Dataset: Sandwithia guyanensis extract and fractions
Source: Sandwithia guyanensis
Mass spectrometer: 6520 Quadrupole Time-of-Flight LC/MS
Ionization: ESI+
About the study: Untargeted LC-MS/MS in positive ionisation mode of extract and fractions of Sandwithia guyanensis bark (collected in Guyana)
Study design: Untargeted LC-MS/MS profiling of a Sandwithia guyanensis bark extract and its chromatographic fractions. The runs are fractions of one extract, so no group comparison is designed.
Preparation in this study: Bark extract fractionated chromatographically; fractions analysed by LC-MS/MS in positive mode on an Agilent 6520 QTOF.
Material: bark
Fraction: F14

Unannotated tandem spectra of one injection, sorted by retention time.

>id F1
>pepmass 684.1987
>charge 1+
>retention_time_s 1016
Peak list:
73.047 / 38
74.053 / 4
117.089 / 4
147.066 / 45
149.044 / 10
207.031 / 16
221.084 / 28
266.999 / 17
281.049 / 10
307.264 / 6
341.018 / 100
355.069 / 33
400.991 / 5
429.090 / 39
489.058 / 5

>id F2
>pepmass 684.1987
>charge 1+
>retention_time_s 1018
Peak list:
45.015 / 9
73.046 / 42
90.064 / 11
147.066 / 58
185.094 / 8
207.034 / 32
221.083 / 36
266.999 / 44
281.049 / 26
295.101 / 7
341.018 / 100
342.014 / 17
355.068 / 23
356.069 / 7
400.984 / 14
415.035 / 8
429.088 / 59
489.056 / 14

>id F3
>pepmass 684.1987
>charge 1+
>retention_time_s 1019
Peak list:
57.033 / 12
73.047 / 22
147.065 / 28
207.032 / 38
221.084 / 60
223.065 / 24
267.003 / 12
281.051 / 12
285.240 / 11
295.100 / 9
296.104 / 13
341.018 / 100
342.017 / 16
355.070 / 36
363.300 / 8
400.985 / 10
429.088 / 49
589.403 / 16

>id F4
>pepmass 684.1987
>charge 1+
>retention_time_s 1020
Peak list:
73.047 / 48
74.047 / 5
147.065 / 31
207.030 / 45
221.086 / 18
223.063 / 10
266.997 / 13
281.048 / 12
281.175 / 9
295.102 / 7
341.019 / 100
342.018 / 10
355.070 / 42
356.070 / 11
371.096 / 8
400.983 / 16
429.087 / 44
475.000 / 7

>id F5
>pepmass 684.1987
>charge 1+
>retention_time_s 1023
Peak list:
45.014 / 10
73.047 / 61
103.077 / 5
134.102 / 9
147.065 / 21
193.049 / 6
207.032 / 13
221.084 / 16
281.049 / 13
341.018 / 100
342.018 / 14
355.069 / 30
387.281 / 5
400.984 / 15
429.089 / 30
445.118 / 7
489.057 / 9

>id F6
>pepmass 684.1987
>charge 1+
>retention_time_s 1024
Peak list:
73.047 / 67
147.066 / 36
161.130 / 9
193.043 / 5
207.030 / 24
221.084 / 37
266.999 / 13
281.050 / 27
295.099 / 7
324.984 / 15
341.017 / 100
341.734 / 4
355.070 / 59
356.067 / 8
400.984 / 13
415.034 / 4
429.088 / 38

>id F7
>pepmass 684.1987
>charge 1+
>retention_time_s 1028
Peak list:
73.047 / 51
123.114 / 11
147.065 / 8
207.033 / 24
221.084 / 44
222.086 / 16
223.062 / 16
266.996 / 10
281.050 / 26
295.108 / 5
341.017 / 100
341.220 / 6
342.019 / 15
355.068 / 96
415.039 / 10
429.085 / 57
429.138 / 5
430.090 / 14

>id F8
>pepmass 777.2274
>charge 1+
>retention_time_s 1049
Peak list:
73.046 / 49
223.065 / 43
266.998 / 43
281.054 / 100
282.050 / 17
297.082 / 18
298.084 / 16
341.017 / 49
342.018 / 58
355.072 / 94
356.071 / 88
357.062 / 15
371.100 / 16
372.103 / 58
416.038 / 15
429.089 / 53
430.090 / 32
446.118 / 15

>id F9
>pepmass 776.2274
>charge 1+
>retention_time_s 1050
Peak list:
73.047 / 23
207.030 / 6
223.064 / 17
266.997 / 8
281.052 / 37
282.051 / 6
297.083 / 4
341.017 / 37
355.069 / 100
356.073 / 16
371.100 / 24
415.036 / 5
429.089 / 24
430.090 / 9
445.117 / 10

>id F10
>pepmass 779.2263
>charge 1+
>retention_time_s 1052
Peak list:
73.046 / 90
223.064 / 69
266.998 / 33
268.997 / 25
281.049 / 55
282.051 / 43
297.084 / 40
298.078 / 34
341.019 / 45
356.073 / 93
357.068 / 100
358.071 / 58
372.099 / 27
373.102 / 38
374.099 / 39
430.088 / 34
431.087 / 43
432.090 / 51

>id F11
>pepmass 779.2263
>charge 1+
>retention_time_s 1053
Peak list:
73.046 / 48
151.041 / 17
209.027 / 17
224.066 / 18
281.053 / 22
282.053 / 43
283.047 / 20
297.083 / 15
342.014 / 27
343.014 / 22
356.070 / 73
357.067 / 100
358.066 / 23
372.101 / 56
373.107 / 16
374.101 / 30
429.090 / 15
431.083 / 22

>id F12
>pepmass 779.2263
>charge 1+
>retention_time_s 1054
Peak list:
73.045 / 87
147.065 / 27
149.044 / 100
269.998 / 40
281.047 / 85
282.052 / 36
283.048 / 60
342.019 / 86
355.072 / 62
356.069 / 66
357.068 / 76
358.068 / 54
371.100 / 28
372.101 / 81
373.098 / 59
429.092 / 28
430.086 / 26
505.110 / 39

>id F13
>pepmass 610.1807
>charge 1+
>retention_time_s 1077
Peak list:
73.047 / 61
117.089 / 12
147.066 / 42
207.030 / 8
221.084 / 29
266.924 / 6
267.001 / 50
281.023 / 10
281.052 / 16
283.261 / 6
326.963 / 9
355.070 / 100
355.962 / 4
400.983 / 49
401.979 / 5
402.027 / 4

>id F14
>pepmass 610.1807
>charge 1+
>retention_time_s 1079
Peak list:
73.047 / 59
147.066 / 34
221.083 / 47
267.000 / 50
281.052 / 49
341.010 / 6
355.070 / 100
356.072 / 6
400.989 / 12
415.035 / 7

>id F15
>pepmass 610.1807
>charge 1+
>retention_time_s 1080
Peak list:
73.047 / 84
74.046 / 5
147.066 / 38
173.095 / 6
192.178 / 5
221.085 / 53
266.999 / 50
281.052 / 52
282.047 / 4
355.070 / 100
356.067 / 10
400.985 / 22
401.983 / 4

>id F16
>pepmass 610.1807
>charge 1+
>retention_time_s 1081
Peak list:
73.047 / 97
74.052 / 10
147.065 / 42
221.085 / 77
222.086 / 6
267.000 / 45
267.996 / 12
281.051 / 66
282.051 / 5
326.966 / 17
341.015 / 6
355.070 / 100
400.986 / 37
415.032 / 6
489.050 / 9

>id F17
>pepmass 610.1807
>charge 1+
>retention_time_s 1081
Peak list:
45.015 / 7
73.047 / 94
147.065 / 41
207.034 / 7
221.085 / 42
222.081 / 7
267.000 / 61
267.999 / 6
281.052 / 73
326.964 / 6
341.017 / 5
355.071 / 100
356.070 / 10
400.985 / 22
415.037 / 5

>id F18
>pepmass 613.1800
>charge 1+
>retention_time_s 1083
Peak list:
45.015 / 21
69.071 / 24
73.047 / 100
147.066 / 35
150.070 / 20
221.085 / 27
222.087 / 55
224.082 / 23
268.996 / 28
269.993 / 18
283.052 / 38
284.049 / 56
355.069 / 35
356.070 / 46
357.070 / 42
358.067 / 58
402.979 / 21
403.983 / 37

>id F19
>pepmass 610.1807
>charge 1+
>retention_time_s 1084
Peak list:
73.047 / 66
147.066 / 28
221.084 / 42
266.999 / 46
281.051 / 37
326.966 / 9
355.070 / 100
356.071 / 5
400.985 / 19
415.035 / 9

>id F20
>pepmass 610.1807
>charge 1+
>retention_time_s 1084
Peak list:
73.047 / 77
147.066 / 28
207.033 / 4
221.085 / 43
267.000 / 54
281.051 / 47
326.968 / 8
355.070 / 100
356.072 / 5
400.985 / 22
415.036 / 7

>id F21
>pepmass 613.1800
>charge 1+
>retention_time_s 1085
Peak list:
73.047 / 100
74.048 / 26
147.064 / 23
149.063 / 24
222.086 / 32
223.081 / 42
266.999 / 42
267.999 / 25
268.997 / 41
269.998 / 24
282.052 / 43
283.052 / 53
355.069 / 29
356.071 / 58
357.071 / 37
358.071 / 71
402.982 / 33
403.984 / 35

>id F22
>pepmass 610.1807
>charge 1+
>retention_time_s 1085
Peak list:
73.047 / 82
147.066 / 33
207.033 / 4
221.085 / 51
267.000 / 55
281.052 / 50
326.966 / 8
355.071 / 100
356.072 / 7
400.985 / 22
415.037 / 9

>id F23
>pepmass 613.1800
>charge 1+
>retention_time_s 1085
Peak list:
73.047 / 100
147.066 / 48
148.067 / 18
221.085 / 51
222.087 / 52
223.083 / 34
224.086 / 17
267.001 / 39
268.001 / 52
268.998 / 46
269.998 / 25
281.052 / 22
282.051 / 22
283.049 / 30
284.049 / 21
356.071 / 52
357.068 / 65
358.070 / 84

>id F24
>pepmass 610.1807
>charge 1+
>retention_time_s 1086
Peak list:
73.047 / 75
147.066 / 30
207.033 / 4
221.085 / 54
267.000 / 52
268.001 / 4
281.052 / 40
326.966 / 8
355.071 / 100
356.071 / 7
400.985 / 22
415.037 / 9

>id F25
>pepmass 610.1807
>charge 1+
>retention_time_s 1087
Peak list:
73.048 / 78
147.066 / 31
207.034 / 5
221.086 / 51
267.001 / 55
281.053 / 44
326.967 / 9
355.072 / 100
356.074 / 7
400.987 / 24
415.038 / 10

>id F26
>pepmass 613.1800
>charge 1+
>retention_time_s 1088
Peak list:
73.047 / 100
75.044 / 13
147.065 / 23
221.084 / 25
222.086 / 20
223.083 / 27
267.000 / 18
268.001 / 17
268.999 / 18
269.998 / 13
281.052 / 14
282.053 / 17
283.050 / 27
284.048 / 16
355.071 / 15
356.071 / 34
357.069 / 43
358.070 / 50

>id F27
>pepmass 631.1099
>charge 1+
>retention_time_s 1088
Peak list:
145.101 / 15
219.762 / 1
347.220 / 18
408.127 / 9
408.164 / 1
416.397 / 2
494.889 / 11
509.213 / 5
572.652 / 2
631.114 / 100

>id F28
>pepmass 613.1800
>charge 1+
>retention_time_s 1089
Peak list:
73.047 / 100
74.048 / 21
147.066 / 23
148.067 / 15
221.085 / 28
222.086 / 22
223.084 / 24
266.999 / 19
268.001 / 28
268.999 / 27
281.053 / 16
282.053 / 21
283.050 / 23
355.072 / 18
356.071 / 48
357.071 / 50
358.069 / 54
402.983 / 13

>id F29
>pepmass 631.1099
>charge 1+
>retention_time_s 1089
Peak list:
278.195 / 3
345.024 / 9
374.000 / 2
375.232 / 2
376.366 / 2
490.805 / 9
631.118 / 100

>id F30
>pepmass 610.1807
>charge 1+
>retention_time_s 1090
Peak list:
73.047 / 72
147.066 / 33
207.033 / 5
221.085 / 51
267.000 / 54
281.052 / 39
326.967 / 9
355.072 / 100
356.072 / 6
400.986 / 21
415.038 / 8

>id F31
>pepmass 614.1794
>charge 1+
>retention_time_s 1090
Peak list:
73.047 / 100
75.043 / 29
147.065 / 29
148.068 / 20
149.063 / 35
221.084 / 44
222.087 / 21
223.083 / 68
266.998 / 24
268.001 / 22
268.997 / 48
281.051 / 20
283.051 / 27
355.072 / 30
356.072 / 41
357.069 / 84
358.071 / 46
359.069 / 64

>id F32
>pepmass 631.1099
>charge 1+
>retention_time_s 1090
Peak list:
69.071 / 6
81.069 / 28
155.178 / 10
155.201 / 2
217.795 / 5
218.943 / 4
269.190 / 8
279.136 / 14
281.246 / 2
300.261 / 3
387.096 / 10
538.686 / 5
553.076 / 2
561.300 / 3
631.115 / 100

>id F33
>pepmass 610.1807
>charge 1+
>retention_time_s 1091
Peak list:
73.047 / 68
147.066 / 29
207.032 / 4
221.085 / 48
266.999 / 46
281.052 / 37
326.966 / 8
355.070 / 100
356.071 / 6
400.985 / 20
415.036 / 9

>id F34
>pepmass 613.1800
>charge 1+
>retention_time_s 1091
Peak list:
73.047 / 100
74.049 / 17
147.066 / 25
148.065 / 13
221.084 / 29
222.087 / 19
223.081 / 18
266.999 / 18
268.000 / 15
268.998 / 27
269.998 / 17
281.052 / 14
282.052 / 18
283.050 / 16
355.070 / 17
356.071 / 41
357.069 / 47
358.069 / 45

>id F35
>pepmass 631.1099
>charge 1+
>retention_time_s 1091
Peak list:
171.184 / 6
233.132 / 16
284.180 / 5
295.168 / 4
442.848 / 2
514.203 / 3
555.879 / 6
631.111 / 100

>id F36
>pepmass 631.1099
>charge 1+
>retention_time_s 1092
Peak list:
97.906 / 9
114.099 / 3
208.035 / 3
348.218 / 4
355.844 / 6
388.081 / 4
425.139 / 4
429.268 / 8
511.248 / 10
631.114 / 100

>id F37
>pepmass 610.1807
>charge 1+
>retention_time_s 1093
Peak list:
73.047 / 71
147.066 / 31
221.085 / 49
267.000 / 48
281.052 / 39
326.967 / 7
355.071 / 100
356.071 / 6
400.985 / 23
415.037 / 8

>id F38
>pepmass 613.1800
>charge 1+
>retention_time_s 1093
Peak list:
73.047 / 100
74.050 / 23
147.066 / 34
221.085 / 30
222.087 / 31
223.082 / 19
266.999 / 19
268.001 / 29
268.998 / 43
269.997 / 16
281.051 / 15
282.053 / 22
283.050 / 24
355.071 / 21
356.072 / 41
357.070 / 75
358.069 / 58
402.984 / 17

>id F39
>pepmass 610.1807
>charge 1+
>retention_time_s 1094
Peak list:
73.047 / 65
147.065 / 30
207.032 / 5
221.085 / 49
266.999 / 51
281.052 / 39
326.966 / 7
355.070 / 100
356.071 / 6
400.984 / 20
415.037 / 8

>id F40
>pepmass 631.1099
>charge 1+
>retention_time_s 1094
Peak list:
69.068 / 92
69.090 / 9
288.917 / 6
299.748 / 11
360.059 / 21
397.454 / 5
627.102 / 5
627.671 / 5
631.110 / 100

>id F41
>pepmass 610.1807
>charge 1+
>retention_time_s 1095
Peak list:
73.047 / 68
147.066 / 31
207.033 / 5
221.085 / 51
267.000 / 50
281.052 / 38
326.967 / 10
355.071 / 100
356.072 / 6
400.985 / 20
415.037 / 8

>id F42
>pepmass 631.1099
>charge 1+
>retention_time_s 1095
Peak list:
79.053 / 22
105.071 / 27
353.232 / 11
416.033 / 3
416.473 / 6
569.990 / 4
631.113 / 100

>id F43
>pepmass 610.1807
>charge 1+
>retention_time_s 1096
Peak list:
73.047 / 77
147.066 / 32
207.032 / 5
221.085 / 51
267.000 / 52
281.052 / 40
326.967 / 7
355.071 / 100
356.072 / 7
400.985 / 22
415.037 / 8

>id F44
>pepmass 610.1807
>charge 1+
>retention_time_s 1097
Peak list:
73.047 / 80
147.066 / 33
207.032 / 6
221.085 / 54
267.000 / 54
281.052 / 40
326.966 / 8
355.072 / 100
356.072 / 6
400.986 / 22
415.037 / 10

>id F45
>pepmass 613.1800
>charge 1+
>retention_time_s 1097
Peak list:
73.047 / 100
74.048 / 18
147.066 / 32
149.062 / 13
221.085 / 25
222.086 / 35
223.084 / 23
267.001 / 29
268.000 / 27
268.998 / 31
270.001 / 14
282.052 / 19
283.049 / 27
355.071 / 16
356.071 / 47
357.070 / 50
358.070 / 47
403.985 / 16

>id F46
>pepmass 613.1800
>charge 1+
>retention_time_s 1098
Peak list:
73.047 / 100
74.047 / 20
147.065 / 38
221.085 / 44
222.085 / 31
267.000 / 18
268.000 / 28
269.000 / 22
269.998 / 22
281.051 / 19
282.052 / 20
283.051 / 19
284.051 / 17
355.071 / 25
356.071 / 50
357.070 / 56
358.070 / 54
403.984 / 18

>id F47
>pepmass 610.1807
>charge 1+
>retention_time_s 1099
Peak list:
73.047 / 81
147.066 / 34
207.032 / 5
221.085 / 49
267.000 / 52
281.052 / 46
326.966 / 8
355.071 / 100
356.071 / 8
400.985 / 22
415.037 / 10

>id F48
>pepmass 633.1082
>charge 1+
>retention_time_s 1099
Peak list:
139.171 / 20
214.129 / 17
226.129 / 43
315.855 / 7
334.378 / 10
342.231 / 6
418.087 / 15
453.808 / 9
520.953 / 14
567.888 / 3
633.110 / 100

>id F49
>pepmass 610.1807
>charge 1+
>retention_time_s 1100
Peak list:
73.047 / 73
147.066 / 33
207.032 / 5
221.085 / 54
267.000 / 52
281.052 / 41
326.967 / 8
355.071 / 100
356.072 / 6
400.985 / 23
415.038 / 7

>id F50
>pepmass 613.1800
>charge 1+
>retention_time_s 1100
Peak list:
73.047 / 100
74.048 / 21
75.043 / 25
147.066 / 32
221.084 / 37
222.087 / 30
223.082 / 16
267.000 / 25
268.000 / 27
268.998 / 28
282.052 / 24
283.051 / 27
284.050 / 16
355.070 / 24
356.071 / 51
357.069 / 86
358.069 / 56
402.984 / 20

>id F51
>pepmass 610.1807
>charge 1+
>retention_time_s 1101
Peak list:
73.047 / 72
147.065 / 33
207.032 / 4
221.084 / 52
266.999 / 56
281.051 / 41
326.966 / 9
355.071 / 100
356.070 / 6
400.985 / 24
415.037 / 10

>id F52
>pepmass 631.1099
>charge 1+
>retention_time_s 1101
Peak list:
159.115 / 93
209.867 / 20
258.910 / 4
316.120 / 9
345.962 / 9
409.676 / 12
425.215 / 14
425.340 / 5
486.477 / 14
490.732 / 5
631.108 / 100

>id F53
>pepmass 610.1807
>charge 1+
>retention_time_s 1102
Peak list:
73.047 / 70
147.066 / 32
207.032 / 6
221.085 / 53
267.000 / 54
281.051 / 41
326.966 / 7
355.071 / 100
356.070 / 6
400.985 / 26
415.037 / 11

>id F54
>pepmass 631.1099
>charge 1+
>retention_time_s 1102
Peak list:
97.100 / 22
177.111 / 17
255.171 / 54
255.217 / 3
331.709 / 12
519.215 / 8
609.805 / 4
631.114 / 100

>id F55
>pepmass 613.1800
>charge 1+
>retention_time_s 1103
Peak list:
73.047 / 100
74.047 / 16
75.043 / 16
147.066 / 31
221.085 / 28
222.087 / 24
223.083 / 21
266.998 / 20
268.001 / 20
268.997 / 27
281.051 / 27
282.052 / 23
283.050 / 19
355.068 / 24
356.071 / 30
357.068 / 56
358.068 / 46
403.981 / 21

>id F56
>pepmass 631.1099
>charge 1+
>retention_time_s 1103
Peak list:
57.068 / 35
70.882 / 53
101.970 / 69
170.106 / 27
223.060 / 14
241.121 / 77
241.164 / 5
285.150 / 17
316.028 / 13
429.262 / 19
436.385 / 13
456.352 / 39
557.260 / 14
594.928 / 10
631.115 / 100

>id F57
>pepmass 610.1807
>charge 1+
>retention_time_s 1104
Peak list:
73.047 / 75
147.066 / 29
207.032 / 4
221.085 / 51
267.000 / 54
281.051 / 42
326.966 / 7
355.071 / 100
356.072 / 9
400.985 / 24
415.036 / 9

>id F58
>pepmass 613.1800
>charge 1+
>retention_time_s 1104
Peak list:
73.047 / 100
74.050 / 14
75.044 / 15
147.066 / 28
221.085 / 36
222.085 / 26
223.084 / 35
266.999 / 25
268.001 / 16
268.998 / 21
281.051 / 23
282.052 / 20
283.049 / 20
355.069 / 20
356.071 / 50
357.070 / 49
358.069 / 48
403.984 / 20

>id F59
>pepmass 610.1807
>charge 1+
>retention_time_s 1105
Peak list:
73.047 / 60
147.065 / 29
221.084 / 42
266.999 / 48
281.051 / 36
326.966 / 7
355.070 / 100
356.071 / 4
400.985 / 22
415.036 / 8

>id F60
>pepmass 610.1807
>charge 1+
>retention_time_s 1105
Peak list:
73.047 / 75
147.066 / 30
207.032 / 6
221.085 / 51
266.999 / 53
281.052 / 42
326.966 / 6
355.070 / 100
356.073 / 5
400.985 / 21
415.037 / 8

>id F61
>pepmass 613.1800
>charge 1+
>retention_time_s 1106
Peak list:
73.047 / 100
74.049 / 19
75.043 / 19
147.066 / 40
221.085 / 34
222.087 / 17
223.084 / 20
266.999 / 23
268.001 / 21
268.998 / 29
282.051 / 20
283.050 / 17
355.070 / 21
356.070 / 40
357.068 / 49
358.070 / 56
402.982 / 14
403.981 / 15

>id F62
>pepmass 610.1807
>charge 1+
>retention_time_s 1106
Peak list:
73.047 / 80
147.065 / 34
207.032 / 7
221.084 / 54
267.000 / 49
281.051 / 36
326.965 / 9
355.070 / 100
356.070 / 7
400.985 / 22
415.037 / 9

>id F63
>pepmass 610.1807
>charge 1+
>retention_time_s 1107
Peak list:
73.047 / 75
147.066 / 35
221.085 / 57
267.000 / 57
281.052 / 43
326.966 / 10
355.070 / 100
356.072 / 6
400.985 / 25
415.037 / 10

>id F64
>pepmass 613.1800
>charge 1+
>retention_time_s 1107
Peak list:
73.047 / 100
74.047 / 33
147.065 / 23
221.085 / 29
222.086 / 46
223.082 / 19
266.999 / 45
268.002 / 22
268.996 / 28
269.997 / 15
281.051 / 25
282.053 / 17
283.047 / 16
355.068 / 24
356.071 / 37
357.068 / 54
358.068 / 69
402.982 / 17

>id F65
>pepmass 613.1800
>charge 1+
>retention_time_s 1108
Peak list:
73.047 / 100
74.047 / 32
147.066 / 38
148.066 / 36
149.062 / 19
221.084 / 41
222.085 / 29
223.082 / 25
266.998 / 35
267.999 / 26
268.997 / 48
281.052 / 20
282.051 / 42
283.049 / 32
355.069 / 41
356.071 / 48
357.070 / 69
358.069 / 89

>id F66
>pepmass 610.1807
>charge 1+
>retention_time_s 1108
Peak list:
73.047 / 79
147.066 / 33
207.031 / 5
221.085 / 58
267.000 / 48
281.051 / 44
326.965 / 6
355.071 / 100
356.073 / 5
400.986 / 23
415.037 / 9

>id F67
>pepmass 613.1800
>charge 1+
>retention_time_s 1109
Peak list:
73.047 / 100
74.047 / 34
147.067 / 24
221.084 / 27
222.086 / 24
223.082 / 14
224.084 / 17
266.999 / 14
268.001 / 14
268.999 / 23
269.999 / 15
282.052 / 18
283.053 / 12
355.069 / 22
356.071 / 35
357.070 / 50
358.070 / 44
402.983 / 15

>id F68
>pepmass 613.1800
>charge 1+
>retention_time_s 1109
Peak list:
73.047 / 100
74.049 / 23
75.044 / 20
147.064 / 24
148.067 / 17
221.084 / 15
222.086 / 12
223.082 / 15
268.001 / 25
268.997 / 20
269.999 / 20
281.052 / 19
283.049 / 17
355.069 / 20
356.071 / 29
357.068 / 52
358.070 / 43
403.985 / 13

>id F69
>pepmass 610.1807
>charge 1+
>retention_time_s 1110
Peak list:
45.016 / 4
73.047 / 70
147.065 / 29
207.032 / 6
221.085 / 53
266.999 / 53
281.052 / 44
326.967 / 9
355.070 / 100
356.071 / 8
400.985 / 23
415.038 / 7

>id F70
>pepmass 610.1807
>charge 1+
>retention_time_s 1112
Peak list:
73.047 / 70
147.065 / 31
207.033 / 6
221.085 / 43
267.000 / 56
267.999 / 4
281.052 / 34
326.967 / 9
355.070 / 100
356.071 / 10
400.986 / 15
415.039 / 7

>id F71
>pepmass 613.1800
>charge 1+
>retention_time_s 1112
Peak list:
73.047 / 93
75.044 / 20
147.066 / 57
148.067 / 28
149.062 / 20
221.087 / 38
222.086 / 38
223.082 / 18
224.083 / 18
267.002 / 38
267.999 / 15
268.999 / 74
283.049 / 29
356.071 / 51
357.070 / 100
358.069 / 47
402.982 / 24
403.980 / 18

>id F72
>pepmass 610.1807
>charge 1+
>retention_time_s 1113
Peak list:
73.047 / 69
147.066 / 33
207.031 / 5
221.085 / 45
266.999 / 37
281.051 / 36
326.967 / 8
355.070 / 100
356.072 / 4
400.985 / 21
415.036 / 6

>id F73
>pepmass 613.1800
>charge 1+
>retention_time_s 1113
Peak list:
73.047 / 100
74.047 / 43
147.066 / 56
148.067 / 21
221.083 / 42
222.085 / 27
223.082 / 17
267.000 / 47
268.000 / 26
268.997 / 47
269.999 / 21
282.052 / 20
283.049 / 24
284.050 / 23
355.071 / 38
356.070 / 38
357.070 / 44
358.070 / 65

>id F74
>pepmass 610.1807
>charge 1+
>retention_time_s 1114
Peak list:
73.047 / 83
147.066 / 40
207.033 / 6
221.085 / 51
267.000 / 54
268.001 / 4
281.052 / 46
326.967 / 10
355.071 / 100
356.072 / 5
400.986 / 21
415.037 / 9
